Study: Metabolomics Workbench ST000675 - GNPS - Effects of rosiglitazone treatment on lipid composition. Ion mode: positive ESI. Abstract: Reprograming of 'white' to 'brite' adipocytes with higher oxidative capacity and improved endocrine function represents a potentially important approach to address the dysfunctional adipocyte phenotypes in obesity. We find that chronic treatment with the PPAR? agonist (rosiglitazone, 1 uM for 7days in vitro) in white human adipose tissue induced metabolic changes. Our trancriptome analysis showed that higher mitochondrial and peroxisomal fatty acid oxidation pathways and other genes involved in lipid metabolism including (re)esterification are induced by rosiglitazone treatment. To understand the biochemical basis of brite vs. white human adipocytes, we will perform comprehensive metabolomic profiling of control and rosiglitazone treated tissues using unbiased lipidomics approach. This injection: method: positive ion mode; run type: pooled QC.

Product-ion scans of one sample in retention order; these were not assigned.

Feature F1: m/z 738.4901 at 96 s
89.057, 2%; 133.086, 5%; 155.063, 2%; 283.171, 3%; 309.280, 33%; 375.207, 5%; 678.297, 3%; 721.483, 17%; 729.975, 28%; 738.490, 100%.

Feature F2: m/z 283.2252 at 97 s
57.077, 5%; 93.068, 13%; 93.075, 7%; 102.965, 35%; 114.962, 100%; 140.033, 24%; 140.074, 24%; 162.987, 65%; 163.017, 9%; 163.030, 17%; 171.021, 49%; 205.203, 19%; 227.087, 72%.

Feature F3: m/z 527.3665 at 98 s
89.060, 8%; 123.114, 6%; 133.080, 8%; 199.100, 10%; 265.252, 7%; 309.282, 66%; 467.152, 9%; 467.173, 18%; 467.230, 9%; 501.334, 73%; 509.840, 51%; 518.841, 9%; 527.367, 100%.

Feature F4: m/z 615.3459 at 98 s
59.060, 5%; 59.068, 2%; 219.172, 3%; 309.285, 11%; 615.343, 100%.

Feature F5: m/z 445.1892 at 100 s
59.066, 7%; 341.019, 16%; 389.121, 24%; 389.138, 13%; 427.046, 18%; 445.189, 100%.

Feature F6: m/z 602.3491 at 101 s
119.085, 17%; 133.061, 1%; 253.119, 3%; 269.117, 9%; 271.140, 8%; 275.998, 2%; 287.132, 2%; 289.149, 9%; 309.270, 1%; 355.121, 4%; 421.197, 8%; 423.193, 5%; 423.221, 6%; 481.199, 2%; 503.269, 1%; 542.244, 3%; 557.299, 26%; 596.377, 2%; 596.398, 4%; 602.350, 100%.

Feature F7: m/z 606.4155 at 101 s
59.063, 2%; 89.073, 3%; 133.087, 3%; 177.119, 12%; 195.121, 9%; 236.097, 6%; 265.242, 6%; 309.275, 33%; 465.354, 4%; 532.335, 4%; 546.151, 14%; 589.306, 7%; 589.386, 22%; 597.897, 49%; 606.408, 100%.

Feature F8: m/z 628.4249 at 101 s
89.061, 5%; 177.119, 8%; 309.279, 72%; 507.222, 6%; 568.265, 10%; 611.390, 17%; 611.404, 26%; 619.910, 54%; 628.427, 100%.

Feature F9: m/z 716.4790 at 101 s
89.065, 2%; 119.080, 2%; 309.277, 34%; 699.443, 2%; 707.967, 38%; 716.478, 100%.

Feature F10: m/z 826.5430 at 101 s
177.110, 3%; 221.134, 2%; 309.280, 23%; 331.168, 2%; 371.232, 7%; 419.228, 2%; 766.305, 2%; 809.506, 12%; 818.006, 3%; 818.033, 24%; 826.539, 100%.

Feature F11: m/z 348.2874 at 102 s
98.983, 67%; 113.063, 77%; 155.072, 11%; 164.051, 12%; 174.997, 4%; 176.992, 34%; 182.061, 12%; 205.093, 13%; 220.124, 23%; 235.150, 88%; 252.993, 27%; 303.241, 21%; 313.137, 22%; 330.990, 14%; 331.007, 66%; 331.154, 11%; 331.297, 17%; 348.287, 100%.

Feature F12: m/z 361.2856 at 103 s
59.062, 100%; 74.103, 4%; 78.048, 4%; 105.035, 23%; 106.038, 21%; 119.086, 22%; 163.070, 12%; 163.081, 35%; 164.077, 78%; 203.062, 7%; 240.983, 39%; 249.068, 80%; 284.190, 34%; 301.049, 9%; 305.118, 26%; 305.132, 40%; 343.196, 9%; 344.163, 56%.

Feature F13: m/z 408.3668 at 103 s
89.064, 8%; 149.023, 7%; 149.034, 10%; 195.124, 28%; 251.045, 9%; 279.154, 18%; 391.294, 6%; 408.369, 100%.

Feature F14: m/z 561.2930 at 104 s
59.063, 8%; 397.158, 5%; 501.161, 18%; 501.351, 6%; 544.401, 19%; 561.286, 100%.

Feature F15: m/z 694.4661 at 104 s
89.063, 2%; 133.086, 8%; 177.111, 4%; 195.126, 2%; 283.181, 2%; 309.278, 36%; 327.199, 2%; 407.254, 5%; 463.329, 4%; 507.362, 4%; 579.532, 24%; 579.559, 2%; 632.187, 2%; 634.308, 7%; 655.445, 3%; 677.399, 7%; 677.446, 17%; 677.475, 2%; 685.919, 9%; 685.951, 48%; 686.463, 3%; 694.465, 100%.

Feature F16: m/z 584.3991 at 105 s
81.072, 4%; 89.059, 4%; 133.089, 5%; 137.061, 11%; 177.113, 9%; 243.123, 15%; 309.279, 100%; 319.183, 4%; 331.178, 4%; 497.283, 34%; 567.379, 75%; 575.889, 48%.

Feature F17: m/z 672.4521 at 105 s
89.063, 2%; 133.087, 7%; 177.110, 2%; 195.118, 3%; 243.120, 2%; 309.278, 33%; 363.176, 4%; 532.334, 2%; 543.183, 10%; 599.244, 2%; 599.269, 3%; 599.290, 2%; 612.289, 4%; 612.332, 2%; 619.901, 2%; 655.311, 32%; 655.397, 2%; 655.422, 8%; 655.446, 3%; 663.941, 38%; 664.438, 3%; 672.453, 100%.

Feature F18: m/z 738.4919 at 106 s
89.061, 2%; 133.086, 3%; 137.051, 2%; 177.109, 2%; 177.121, 2%; 283.173, 3%; 287.154, 4%; 309.278, 38%; 327.203, 2%; 331.179, 2%; 693.352, 2%; 721.461, 9%; 729.943, 2%; 729.979, 24%; 738.487, 100%.

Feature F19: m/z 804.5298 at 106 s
89.057, 1%; 131.072, 1%; 133.086, 2%; 177.108, 1%; 199.091, 1%; 221.133, 1%; 239.145, 2%; 287.144, 2%; 309.280, 17%; 331.185, 2%; 375.205, 1%; 463.254, 2%; 551.401, 1%; 639.392, 1%; 786.535, 3%; 787.506, 2%; 796.010, 20%; 804.530, 100%.

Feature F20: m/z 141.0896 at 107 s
55.022, 25%; 55.059, 5%; 84.079, 16%; 97.065, 100%; 99.056, 8%; 99.090, 15%; 123.085, 25%; 141.091, 44%.

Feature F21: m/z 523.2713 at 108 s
59.062, 10%; 184.070, 24%; 359.189, 3%; 505.350, 7%; 523.268, 100%.

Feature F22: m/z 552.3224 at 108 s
88.112, 32%; 235.155, 3%; 237.165, 7%; 427.340, 11%; 427.349, 7%; 492.146, 9%; 492.172, 7%; 509.256, 4%; 535.339, 5%; 552.326, 100%.

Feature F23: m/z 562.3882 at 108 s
89.058, 6%; 119.045, 2%; 119.083, 24%; 133.065, 8%; 133.087, 4%; 177.106, 9%; 223.137, 3%; 249.117, 5%; 263.126, 6%; 263.138, 5%; 283.170, 5%; 309.279, 49%; 383.170, 6%; 383.191, 4%; 397.199, 14%; 473.263, 5%; 502.092, 7%; 517.244, 14%; 517.264, 34%; 532.338, 19%; 545.271, 19%; 545.351, 18%; 545.374, 10%; 553.872, 53%; 562.391, 100%.

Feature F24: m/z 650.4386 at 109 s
133.086, 6%; 177.111, 8%; 184.067, 2%; 199.093, 3%; 239.154, 3%; 265.250, 2%; 269.145, 3%; 309.279, 42%; 459.271, 3%; 473.257, 4%; 503.309, 3%; 532.348, 5%; 533.331, 6%; 577.269, 4%; 589.380, 4%; 590.225, 3%; 611.400, 7%; 633.408, 12%; 641.921, 46%; 641.951, 2%; 648.345, 5%; 650.435, 100%.

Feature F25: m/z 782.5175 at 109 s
133.086, 3%; 177.110, 5%; 309.277, 26%; 331.187, 2%; 419.225, 2%; 532.312, 2%; 532.343, 1%; 765.490, 7%; 774.002, 32%; 782.517, 100%.

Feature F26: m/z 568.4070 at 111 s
184.074, 13%; 492.346, 7%; 510.356, 100%; 568.410, 12%.

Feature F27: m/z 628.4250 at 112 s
133.082, 4%; 309.281, 93%; 568.288, 9%; 610.325, 9%; 611.394, 27%; 611.425, 13%; 619.888, 9%; 619.915, 35%; 619.941, 9%; 628.425, 100%.

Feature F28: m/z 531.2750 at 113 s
119.081, 39%; 531.276, 100%.

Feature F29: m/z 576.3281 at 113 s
59.067, 1%; 91.054, 1%; 119.085, 10%; 129.054, 2%; 133.060, 3%; 235.132, 2%; 235.158, 3%; 263.129, 3%; 309.282, 3%; 397.191, 2%; 457.294, 5%; 531.260, 15%; 531.286, 20%; 576.324, 100%.

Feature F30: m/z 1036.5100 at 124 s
397.201, 6%; 531.275, 100%; 548.301, 53%; 1036.510, 37%.

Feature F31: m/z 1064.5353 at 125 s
531.273, 13%; 576.327, 100%; 1064.536, 11%.

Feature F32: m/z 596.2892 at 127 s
88.113, 42%; 283.266, 4%; 478.106, 5%; 536.264, 9%; 536.303, 5%; 552.178, 12%; 560.280, 7%; 561.397, 19%; 561.422, 7%; 579.315, 3%; 596.286, 100%.

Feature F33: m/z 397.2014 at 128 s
69.039, 9%; 91.053, 11%; 119.085, 100%; 135.079, 45%; 160.992, 5%; 189.017, 8%; 199.110, 4%; 247.131, 13%; 263.128, 14%; 296.198, 80%; 315.173, 10%; 337.226, 16%; 355.210, 22%; 356.215, 16%; 356.242, 5%.

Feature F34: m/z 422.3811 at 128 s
113.134, 6%; 133.089, 2%; 149.021, 22%; 195.125, 26%; 239.151, 10%; 270.978, 4%; 296.993, 2%; 362.213, 6%; 377.321, 22%; 377.338, 4%; 422.384, 100%.

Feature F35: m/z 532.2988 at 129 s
119.086, 100%; 120.089, 37%; 133.063, 21%; 134.070, 6%; 244.100, 9%; 263.128, 10%; 264.134, 5%; 307.116, 8%; 308.114, 9%; 397.199, 5%; 398.206, 12%; 411.176, 11%; 412.185, 15%; 473.269, 19%; 487.231, 6%.

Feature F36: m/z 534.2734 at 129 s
244.995, 6%; 321.030, 5%; 377.093, 13%; 433.152, 100%; 534.274, 48%.

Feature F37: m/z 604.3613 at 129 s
74.099, 14%; 119.084, 3%; 433.160, 1%; 531.269, 10%; 569.296, 1%; 604.360, 100%.

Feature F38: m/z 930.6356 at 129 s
309.278, 12%; 631.439, 5%; 763.525, 6%; 869.578, 6%; 913.606, 100%.

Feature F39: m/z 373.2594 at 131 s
59.065, 12%; 253.106, 4%; 264.238, 17%; 295.197, 100%; 313.193, 5%; 338.270, 19%; 355.217, 24%; 355.265, 15%; 356.111, 79%; 356.216, 10%; 356.240, 10%; 356.296, 19%; 373.264, 27%.

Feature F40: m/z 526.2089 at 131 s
335.177, 4%; 453.119, 16%; 509.183, 100%; 526.217, 12%.
